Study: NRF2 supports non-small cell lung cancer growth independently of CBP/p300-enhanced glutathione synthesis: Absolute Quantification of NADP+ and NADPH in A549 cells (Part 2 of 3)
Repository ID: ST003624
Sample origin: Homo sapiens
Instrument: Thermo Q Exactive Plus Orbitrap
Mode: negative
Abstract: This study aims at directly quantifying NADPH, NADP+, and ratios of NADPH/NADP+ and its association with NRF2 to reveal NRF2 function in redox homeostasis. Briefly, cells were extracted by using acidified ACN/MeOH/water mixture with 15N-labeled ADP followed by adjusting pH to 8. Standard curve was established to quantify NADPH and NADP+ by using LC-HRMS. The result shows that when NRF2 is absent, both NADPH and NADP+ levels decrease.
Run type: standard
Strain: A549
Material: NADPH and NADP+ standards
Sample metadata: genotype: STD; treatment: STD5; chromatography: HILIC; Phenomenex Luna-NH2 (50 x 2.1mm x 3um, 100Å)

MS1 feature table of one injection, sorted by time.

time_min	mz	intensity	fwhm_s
1.31	174.948	3.3e4	9
1.31	248.963	3.0e4	11
1.32	219.963	9.7e4	14
1.32	296.941	2.8e4	11
1.32	304.142	2.8e4	15
1.32	135.971	1.2e6	35
1.32	154.954	3.6e4	4
1.32	160.008	3.3e4	21
1.32	392.971	3.3e4	15
1.32	198.955	3.1e4	13
1.33	61.018	3.1e5	2
1.33	300.953	4.0e4	11
1.33	196.903	2.9e4	17
1.33	277.130	2.7e4	17
1.34	148.008	7.2e5	98
1.34	190.968	7.5e4	16
1.34	358.995	2.8e4	16
1.34	112.982	2.7e4	11
1.34	483.297	3.8e4	20
1.34	368.940	2.9e4	6
1.35	128.981	4.4e4	12
1.35	526.930	4.1e4	8
1.35	454.270	3.4e4	16
1.35	114.990	3.1e4	15
1.35	471.297	2.8e4	14
1.36	242.944	2.1e5	11
1.36	158.979	1.0e5	12
1.36	84.991	8.3e4	17
1.36	420.966	6.2e4	12
1.36	176.960	5.7e4	11
1.36	502.969	4.0e4	10
1.36	126.997	3.4e4	6
1.36	406.950	3.1e4	7
1.36	622.949	2.7e4	13
1.36	256.959	6.1e5	14
1.36	192.965	2.1e5	15
1.36	235.084	9.5e4	11
1.36	262.976	7.4e4	10
1.36	188.981	7.3e4	8
1.36	324.947	6.4e4	8
